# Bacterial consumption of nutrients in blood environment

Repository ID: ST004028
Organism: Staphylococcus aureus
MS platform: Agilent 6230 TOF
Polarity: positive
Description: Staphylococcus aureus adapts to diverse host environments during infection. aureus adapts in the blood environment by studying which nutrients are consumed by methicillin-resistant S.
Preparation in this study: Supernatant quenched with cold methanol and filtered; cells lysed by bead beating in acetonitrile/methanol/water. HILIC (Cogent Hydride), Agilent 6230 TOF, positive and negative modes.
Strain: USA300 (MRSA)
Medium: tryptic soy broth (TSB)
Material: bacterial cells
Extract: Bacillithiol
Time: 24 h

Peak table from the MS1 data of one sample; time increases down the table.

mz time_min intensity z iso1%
497.222 3.83 7.3e3 - -
531.394 3.85 1.3e4 - -
575.417 3.85 9.8e3 - -
399.314 3.86 5.4e4 - -
229.137 3.86 1.2e4 - -
397.222 3.86 7.9e3 - -
350.333 3.88 1.9e4 - -
264.111 3.88 1.8e4 - -
207.065 3.88 1.1e4 - -
561.405 3.88 7.8e3 - -
299.164 3.88 7.2e3 - -
277.179 3.88 5.7e3 - -
184.074 3.90 5.3e4 - -
206.057 3.90 3.8e4 - -
264.011 3.90 9.6e3 - -
247.096 3.91 2.3e4 - -
172.124 3.91 1.1e4 - -
147.102 3.93 3.0e4 - -
260.121 3.93 2.7e4 - -
437.247 3.93 1.7e4 - -
382.375 3.95 2.5e4 - -
445.278 3.95 9.8e3 - -
432.287 3.95 9.0e3 - -
326.385 3.95 7.9e3 - -
397.226 3.96 7.9e3 - -
446.272 3.96 6.4e3 - -
486.290 3.96 6.3e3 - -
449.225 3.96 6.0e3 - -
450.435 3.96 5.9e3 - -
242.135 3.98 7.7e3 - -
358.224 4.00 6.4e3 - -
712.099 4.01 1.4e4 - -
473.350 4.01 1.3e4 - -
170.154 4.01 9.4e3 - -
542.257 4.01 6.7e3 - -
336.253 4.01 6.1e3 - -
471.287 4.05 3.6e4 1 45
365.176 4.05 1.5e4 - -
87.055 4.05 1.1e4 - -
823.221 4.06 2.3e4 - -
249.112 4.06 1.3e4 - -
782.499 4.06 9.8e3 - -
377.210 4.08 7.5e3 - -
198.866 4.08 6.2e3 - -
370.226 4.10 3.0e4 1 30
422.405 4.10 1.7e4 1 29
283.139 4.10 1.2e4 - -
310.121 4.10 1.0e4 - -
773.532 4.10 1.0e4 1 78
310.317 4.10 5.9e3 - -
293.182 4.10 5.8e3 - -
296.141 4.11 2.2e4 - -
325.232 4.11 8.5e3 - -
276.274 4.11 8.3e3 - -
486.457 4.11 8.1e3 - -
251.111 4.11 7.5e3 - -
291.029 4.11 5.9e3 - -
349.184 4.13 2.7e4 - -
768.161 4.13 1.8e4 - -
69.044 4.13 1.1e4 - -
394.239 4.13 8.5e3 - -
228.200 4.13 6.9e3 - -
269.046 4.13 6.6e3 - -
408.315 4.13 6.1e3 - -
440.232 4.15 2.5e4 1 43
400.316 4.15 1.4e4 - -
280.146 4.15 5.8e3 - -
512.415 4.15 5.8e3 - -
250.100 4.16 4.2e4 - -
598.422 4.16 1.4e4 1 39
90.091 4.16 1.2e4 - -
210.119 4.16 1.0e4 - -
432.175 4.16 7.3e3 - -
265.118 4.16 6.2e3 - -
311.347 4.16 5.8e3 - -
620.407 4.18 2.8e4 1 40
781.499 4.18 2.0e4 - -
413.315 4.18 9.9e3 - -
267.162 4.18 6.4e3 - -
539.330 4.18 6.1e3 - -
242.137 4.20 7.6e3 - -
302.290 4.20 6.2e3 - -
612.488 4.21 2.9e4 1 41
410.405 4.21 7.8e3 - -
356.290 4.21 7.3e3 - -
488.279 4.21 6.9e3 - -
527.856 4.21 5.8e3 - -
242.290 4.23 4.2e4 1 18
488.370 4.23 7.6e3 - -
555.450 4.23 6.4e3 - -
350.185 4.23 6.1e3 - -
80.948 4.25 4.2e4 - -
180.020 4.25 3.0e4 - -
371.234 4.25 9.1e3 - -
333.184 4.25 6.1e3 - -
272.265 4.26 1.5e4 - -
277.093 4.26 1.1e4 - -
351.247 4.28 1.3e4 - -
450.290 4.28 6.5e3 - -
589.440 4.28 6.3e3 - -
352.250 4.28 6.1e3 - -
196.869 4.28 5.9e3 - -
288.292 4.30 7.9e3 - -
410.194 4.30 7.4e3 - -
377.214 4.30 7.1e3 - -
220.091 4.31 2.6e4 - -
553.215 4.31 2.6e4 1 39
172.132 4.31 1.3e4 - -
496.211 4.31 7.8e3 - -
402.178 4.31 6.2e3 - -
387.157 4.33 2.7e4 1 23
867.527 4.33 1.3e4 1 60
472.292 4.33 8.4e3 - -
663.379 4.33 7.1e3 - -
588.455 4.33 6.6e3 - -
164.043 4.33 6.4e3 - -
584.458 4.35 4.4e4 1 37
243.143 4.35 6.2e3 - -
341.100 4.36 1.2e4 - -
430.393 4.36 7.5e3 - -
377.211 4.36 7.4e3 - -
552.226 4.36 6.8e3 - -
619.121 4.36 6.0e3 - -
425.166 4.36 5.9e3 - -
386.167 4.38 1.7e4 - -
262.137 4.38 1.7e4 - -
245.122 4.38 1.4e4 - -
221.116 4.38 1.4e4 - -
136.066 4.38 1.4e4 - -
464.201 4.40 1.2e4 - -
580.350 4.40 7.0e3 - -
646.232 4.40 6.3e3 - -
116.071 4.40 6.3e3 - -
540.334 4.40 6.2e3 - -
480.175 4.41 2.4e4 1 23
356.146 4.41 1.5e4 - -
339.132 4.41 1.2e4 - -
458.382 4.41 7.2e3 - -
381.234 4.41 6.6e3 - -
453.350 4.43 4.6e4 1 32
219.100 4.43 3.2e4 - -
220.174 4.43 1.9e4 - -
526.438 4.43 8.8e3 - -
329.295 4.45 1.3e4 - -
480.340 4.45 9.7e3 - -
210.116 4.45 9.5e3 - -
165.001 4.45 8.0e3 - -
327.214 4.45 6.2e3 - -
549.085 4.46 1.3e4 - -
132.104 4.46 6.9e3 - -
747.504 4.48 7.1e3 - -
367.116 4.48 6.5e3 - -
136.127 4.50 8.2e3 - -
958.350 4.50 7.3e3 - -
312.118 4.51 2.1e4 1 20
143.072 4.51 9.1e3 - -
466.430 4.51 9.0e3 - -
184.093 4.51 9.0e3 - -
456.076 4.51 7.6e3 - -
142.095 4.51 6.0e3 - -
176.097 4.51 5.9e3 - -
517.253 4.53 3.5e4 - -
83.048 4.53 6.3e3 - -
320.244 4.53 5.8e3 - -
355.288 4.55 3.4e4 - -
270.321 4.55 1.8e4 - -
441.227 4.55 1.6e4 - -
322.243 4.55 1.0e4 - -
148.044 4.55 7.5e3 - -
260.247 4.55 5.9e3 - -
957.348 4.56 1.2e4 - -
156.141 4.56 5.7e3 - -
298.353 4.58 2.7e4 1 23
349.188 4.58 2.5e4 - -
304.292 4.58 5.9e3 - -
440.221 4.60 3.9e4 - -
147.074 4.60 3.3e4 - -
163.004 4.60 2.2e4 - -
689.501 4.60 7.9e3 - -
510.289 4.60 7.7e3 - -
132.052 4.60 7.3e3 - -
795.520 4.60 6.7e3 - -
413.329 4.61 1.2e4 - -
465.263 4.61 8.5e3 - -
685.438 4.61 7.0e3 - -
374.271 4.63 3.4e4 1 27
512.472 4.63 1.8e4 1 38
376.288 4.63 1.2e4 - -
146.982 4.63 1.2e4 - -
138.991 4.63 1.1e4 - -
399.205 4.63 1.1e4 - -
518.256 4.63 9.3e3 - -
371.228 4.63 7.3e3 - -
261.136 4.65 3.6e4 - -
202.221 4.65 2.5e4 - -
182.122 4.65 2.1e4 - -
144.173 4.65 9.6e3 - -
356.290 4.65 9.0e3 - -
360.985 4.66 2.7e4 - -
144.984 4.66 2.3e4 - -
